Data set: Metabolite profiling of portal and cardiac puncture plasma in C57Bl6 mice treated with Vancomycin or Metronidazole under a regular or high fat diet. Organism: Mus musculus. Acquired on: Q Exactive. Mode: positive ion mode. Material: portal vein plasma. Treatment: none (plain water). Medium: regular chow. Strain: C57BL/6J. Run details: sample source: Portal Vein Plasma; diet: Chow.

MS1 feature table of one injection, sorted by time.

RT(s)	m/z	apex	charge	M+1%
452	602.411	5.4e5	1	40
452	440.169	3.4e5	1	16
452	178.023	1.9e5	-	-
452	374.060	1.8e5	-	-
453	758.562	3.3e5	-	-
453	141.065	3.3e5	-	-
453	448.219	2.4e5	1	24
453	377.146	7.6e5	1	15
453	309.159	5.3e5	-	-
453	174.123	3.3e5	-	-
453	306.073	1.0e6	1	9
453	238.086	5.6e5	1	9
453	125.129	5.2e5	-	-
453	572.366	3.1e5	1	32
454	130.085	1.2e6	1	6
454	578.414	3.5e5	-	-
454	80.131	2.8e6	-	-
455	75.099	6.8e5	-	-
455	164.929	2.5e6	-	-
455	118.122	1.7e6	1	7
455	658.304	5.9e5	1	36
455	238.965	3.8e5	-	-
455	81.017	3.3e5	-	-
455	151.096	2.6e5	-	-
455	402.169	1.1e6	1	20
455	148.096	9.3e5	1	8
455	470.157	3.5e5	1	18
455	254.897	1.9e5	-	-
456	173.020	1.9e6	1	4
456	216.983	7.2e5	-	-
456	245.074	7.2e5	1	12
456	606.291	3.5e5	1	33
456	300.902	3.0e5	-	-
456	614.336	1.9e5	1	43
456	570.350	1.1e6	1	31
456	232.916	8.2e5	-	-
456	260.184	8.1e5	-	-
456	143.153	4.8e5	-	-
456	195.122	4.6e5	-	-
456	124.937	4.0e5	-	-
456	86.096	3.0e5	-	-
457	195.002	1.0e6	-	-
457	574.380	6.9e5	1	35
457	548.369	5.5e5	-	-
457	98.984	3.5e5	-	-
457	173.200	2.9e5	-	-
457	72.080	6.9e5	-	-
457	167.153	3.8e5	-	-
457	284.887	3.1e5	-	-
457	262.905	7.4e5	-	-
457	183.974	2.5e5	-	-
457	126.054	2.1e5	-	-
457	100.111	1.8e5	-	-
457	132.101	2.3e6	1	6
457	130.122	5.4e5	1	13
457	549.372	2.2e5	-	-
457	88.112	2.1e5	-	-
458	554.405	2.1e5	1	25
458	566.318	2.3e6	1	31
458	145.169	2.0e5	1	9
459	162.075	1.9e6	1	7
459	396.161	3.2e5	1	15
459	634.303	1.9e5	1	37
459	128.106	3.6e5	1	13
459	572.365	2.8e5	1	34
459	612.319	2.3e5	1	28
459	144.065	2.0e5	-	-
460	122.924	8.2e5	-	-
460	590.354	2.3e5	1	28
460	278.879	1.9e5	-	-
460	538.384	2.2e6	1	32
460	90.976	1.6e6	-	-
460	180.903	1.3e6	-	-
460	248.889	2.9e5	-	-
460	158.921	1.6e6	-	-
460	550.384	1.6e6	1	30
460	242.924	8.3e5	-	-
460	189.051	3.4e5	-	-
460	628.294	3.1e5	1	28
460	174.937	2.8e5	-	-
460	401.259	2.0e5	-	-
460	174.895	2.0e6	-	-
460	443.269	4.1e5	2	52
460	264.863	3.6e5	-	-
460	510.352	2.8e5	1	30
461	196.877	1.5e6	-	-
461	106.950	7.5e5	-	-
461	198.875	2.6e5	-	-
461	480.342	2.3e5	-	-
461	348.824	1.8e5	-	-
461	258.897	1.7e6	1	4
461	576.338	6.5e5	1	33
461	280.837	5.7e5	-	-
461	342.858	5.2e5	-	-
461	588.338	5.2e5	1	32
461	233.077	3.4e5	-	-
461	644.268	2.8e5	1	35
461	277.103	2.3e5	-	-
461	176.893	4.3e5	-	-
461	364.798	3.3e5	-	-
461	453.734	3.0e5	2	48
462	426.819	4.5e5	-	-
462	192.909	4.5e5	-	-
462	510.780	3.4e5	-	-
462	580.275	4.0e5	1	38
462	464.198	3.1e5	2	39
462	448.758	1.8e5	-	-
462	298.809	1.8e5	-	-
462	358.832	1.5e6	1	6
462	214.849	6.7e5	-	-
462	296.811	6.4e5	-	-
462	380.771	4.5e5	-	-
462	612.711	3.0e5	-	-
462	382.769	2.3e5	-	-
462	464.733	2.3e5	-	-
462	594.740	2.0e5	-	-
462	678.699	1.8e5	-	-
462	442.793	1.4e6	1	11
462	712.644	2.6e5	-	-
462	546.724	2.5e5	-	-
462	462.763	1.9e5	-	-
463	458.767	2.4e6	1	6
463	542.728	2.0e6	1	6
463	526.754	1.1e6	1	8
463	252.044	8.6e5	1	11
463	626.687	5.0e5	-	-
463	610.713	5.0e5	-	-
463	79.989	3.3e5	-	-
463	694.673	3.1e5	-	-
463	778.633	2.6e5	-	-
463	374.806	1.5e6	1	6
463	294.841	7.3e5	-	-
463	690.250	4.4e5	1	40
463	586.324	2.9e5	1	36
463	628.685	2.5e5	-	-
463	210.881	3.6e5	-	-
463	126.920	3.1e5	-	-
463	642.251	2.1e6	1	28
463	714.269	4.5e5	-	-
463	710.647	3.1e5	-	-
464	730.243	1.1e6	1	45
464	630.309	8.8e5	1	34
464	726.212	5.1e5	1	31
464	548.369	4.6e5	1	37
464	798.229	1.9e5	-	-
464	86.096	1.1e6	-	-
464	618.251	7.2e5	1	26
464	279.936	5.4e5	-	-
464	184.072	5.2e5	-	-
464	131.090	2.3e5	-	-
465	666.252	5.9e5	1	38
465	363.897	3.3e5	-	-
465	330.109	2.2e5	-	-
465	584.309	1.4e6	1	38
465	130.122	6.4e5	-	-
465	261.926	6.2e5	-	-
465	130.085	6.1e5	-	-
465	345.887	2.5e5	-	-
465	223.971	1.5e6	1	8
465	247.127	2.9e5	-	-
465	556.276	2.1e5	1	25
466	644.268	8.1e5	1	27
466	245.952	5.4e5	-	-
466	347.923	2.7e5	-	-
466	329.913	2.5e5	-	-
466	263.963	1.9e5	-	-
466	180.002	1.3e6	-	-
466	650.278	2.0e5	1	25
466	130.049	1.6e6	1	7
466	102.054	1.1e6	-	-
466	207.997	8.4e5	-	-
466	130.085	6.2e5	-	-
466	140.999	3.1e5	-	-
467	566.317	9.0e5	1	30
467	628.294	5.9e5	1	34
467	84.044	2.5e5	-	-
467	192.023	2.2e5	-	-
467	612.319	1.8e5	1	44
467	548.308	1.4e6	1	27
467	104.070	4.1e5	-	-
467	532.334	3.5e5	-	-
467	164.028	3.4e5	-	-
467	180.903	2.2e5	-	-
467	229.979	1.9e5	-	-
467	581.279	1.8e5	-	-
467	532.277	3.0e5	1	33
468	102.127	2.4e6	-	-
468	580.275	5.6e5	-	-
468	242.924	3.2e5	-	-
468	154.096	3.2e5	-	-
468	282.117	3.0e5	-	-
468	164.127	2.7e5	-	-
468	376.205	2.2e5	-	-
468	150.112	6.9e5	-	-
469	181.960	2.9e5	-	-
469	626.277	5.6e5	1	28
469	610.304	3.7e5	1	32
469	207.205	2.0e5	-	-
469	246.168	1.1e6	1	15
469	134.080	2.0e5	-	-
470	118.085	1.8e6	1	6
470	560.288	8.0e5	1	32
470	88.039	2.3e5	-	-
470	502.323	2.2e5	-	-
470	536.291	1.7e6	1	24
470	165.987	4.7e5	-	-
470	603.282	2.4e5	-	-
470	130.082	2.1e5	-	-
470	508.337	7.3e5	1	29
470	150.013	3.0e5	-	-
470	465.784	2.6e5	-	-
470	423.272	2.2e5	-	-
470	86.096	8.7e5	-	-
470	497.378	4.6e5	-	-
471	587.308	2.8e5	-	-
471	118.064	2.5e5	-	-
471	124.082	7.8e5	-	-
471	510.389	3.8e5	-	-
471	128.106	2.7e5	-	-
471	599.434	2.4e5	1	22
471	778.481	2.0e5	2	82
471	124.333	1.8e5	-	-
471	602.279	7.1e5	-	-
471	465.283	4.6e5	-	-
471	523.344	4.4e5	-	-
471	773.965	1.8e5	-	-
472	765.980	3.5e5	2	76
472	500.348	2.9e5	-	-
472	586.305	9.1e5	-	-
472	478.325	6.0e5	-	-
472	777.980	2.9e5	-	-
472	245.148	2.3e5	-	-
472	540.362	4.8e5	1	36
473	120.101	1.5e6	-	-
473	116.106	4.3e5	-	-
473	508.373	6.5e5	1	34
474	580.240	2.9e5	1	44
474	90.976	6.4e5	-	-
474	90.054	2.6e6	-	-
474	84.911	9.8e5	-	-
475	134.018	1.1e6	-	-
475	142.947	2.4e5	-	-
475	145.169	2.5e5	-	-
475	482.321	2.3e6	1	24
475	84.911	1.0e6	-	-
475	86.908	3.9e5	-	-
476	532.277	1.9e6	1	27
476	520.277	7.1e5	1	24
476	103.130	2.4e5	-	-
476	584.289	2.3e5	1	29
476	697.332	2.0e5	-	-
476	516.303	1.9e6	1	29
476	202.117	1.9e6	1	10
476	627.330	4.1e5	1	30
476	645.320	2.1e5	1	32
476	492.306	1.9e5	-	-
477	629.346	7.7e5	1	35
477	504.303	7.5e5	1	22
477	329.007	4.9e5	1	12
477	646.119	2.8e5	1	19
477	165.966	6.1e5	-	-
477	348.068	3.6e5	1	18
477	522.354	3.0e5	-	-
477	155.080	3.0e5	1	15
477	149.992	1.7e6	1	3
477	372.049	6.2e5	1	14
477	467.105	3.6e5	-	-
477	689.160	2.3e5	1	24
477	653.346	2.0e5	1	32
477	356.075	2.1e6	1	10
477	313.033	9.1e5	1	10
477	520.313	6.4e5	1	32
477	261.020	3.4e5	-	-
477	535.092	2.8e5	-	-
478	245.047	8.9e5	1	7
478	578.133	2.9e5	1	20
478	546.350	2.8e5	1	29
478	120.101	2.5e6	1	6
478	504.339	1.4e6	1	28
478	615.367	4.8e5	1	33
479	601.316	2.9e5	1	31
479	468.305	2.5e6	1	25
479	138.054	1.6e6	-	-
479	490.287	1.4e6	1	28
479	506.261	7.6e5	1	26
479	512.332	6.9e5	1	33
479	534.313	4.8e5	1	28
479	550.287	2.8e5	1	30
480	355.279	7.9e5	1	18
480	131.117	3.8e5	1	9
480	118.060	2.0e5	-	-
480	214.084	2.0e5	-	-
480	445.285	1.8e5	2	46
481	474.288	2.7e5	2	49
481	173.077	3.1e5	1	7
481	106.086	2.9e5	-	-
481	171.148	8.8e5	-	-
481	171.184	8.1e5	-	-
481	160.036	3.9e5	1	8
481	176.010	3.9e5	1	7
481	139.122	3.8e5	1	9
482	114.091	1.8e6	1	7
482	126.091	1.1e6	-	-
482	304.173	6.8e5	1	15
482	487.295	4.3e5	1	14
482	75.099	6.3e5	-	-
482	217.103	2.0e5	-	-
482	270.108	2.8e5	1	16
482	165.099	2.3e5	-	-
482	254.134	5.5e5	1	11
482	176.028	2.4e5	-	-
483	552.808	1.9e5	2	70
483	134.044	4.7e5	1	7
483	143.117	2.2e6	1	6
483	334.257	3.4e5	1	20
483	429.243	1.8e5	-	-
483	126.091	1.5e6	1	7
483	173.200	3.8e5	-	-
483	177.024	3.2e5	-	-
483	192.997	2.1e5	-	-
484	171.016	1.7e6	1	6
484	146.117	3.4e5	-	-
484	154.046	4.2e5	-	-
484	171.148	1.4e6	1	12
484	259.090	2.3e6	1	11
484	120.002	4.9e5	-	-
484	148.096	2.1e5	-	-
485	271.031	7.5e5	1	9
485	255.057	5.4e5	1	8
485	758.561	3.3e5	-	-
485	84.080	3.0e5	-	-
485	522.353	2.5e5	1	28
485	239.147	2.2e5	-	-
485	209.031	2.1e5	-	-
485	90.054	1.3e6	-	-
485	87.055	3.9e5	-	-
485	478.059	3.1e5	1	22
486	171.075	1.7e6	1	8
486	368.995	6.7e5	-	-
486	302.157	2.4e5	1	18
486	536.331	2.1e5	1	38
486	76.075	7.1e5	-	-
486	147.021	2.6e5	-	-
486	116.033	1.9e5	-	-
486	175.082	2.1e6	1	6
486	421.038	1.2e6	1	13
486	84.080	6.6e5	1	7
486	362.153	3.6e5	1	18
486	331.051	2.3e5	-	-
486	256.095	1.9e5	1	23
486	766.036	1.8e5	1	45
486	348.018	3.5e5	1	31
486	231.096	3.2e5	1	15
486	189.086	2.1e5	-	-
487	315.077	2.2e6	1	13
487	215.065	1.8e5	-	-
487	90.054	1.4e6	-	-
487	365.993	3.0e5	-	-
487	146.080	2.3e5	-	-
487	176.091	2.2e5	-	-
487	692.010	5.4e5	1	30
487	443.983	1.9e5	1	10
487	302.017	2.0e6	1	12
487	219.132	8.4e5	1	12
487	235.091	2.8e5	1	7
488	383.962	7.6e5	1	16
488	708.031	4.9e5	1	35
488	381.983	4.7e5	-	-
488	712.987	3.2e5	1	57
488	84.044	3.2e5	-	-
488	171.148	1.4e6	-	-
488	389.970	5.8e5	-	-
488	496.301	5.2e5	2	56
488	323.999	4.5e5	-	-
488	363.033	3.3e5	1	16
488	345.136	2.2e5	-	-
488	405.944	1.9e5	-	-
488	123.080	1.8e5	-	-
488	182.984	1.6e6	-	-
488	691.005	9.1e5	-	-
488	391.064	3.6e5	-	-
489	159.968	2.6e5	-	-
489	144.981	4.0e5	-	-
489	379.143	2.2e5	-	-
490	110.026	5.1e5	-	-
490	205.117	2.0e5	-	-
490	245.111	1.9e5	-	-
491	102.127	2.8e6	-	-
491	131.081	5.0e5	-	-
491	490.080	2.4e5	-	-
491	127.049	7.2e5	-	-
491	159.075	1.4e6	-	-
491	242.020	5.2e5	-	-
491	131.046	3.9e5	-	-
491	514.057	6.9e5	1	22
491	509.308	2.3e5	-	-
492	151.047	2.7e6	-	-
492	101.070	2.3e6	-	-
492	148.072	1.9e6	-	-
492	219.096	9.1e5	-	-
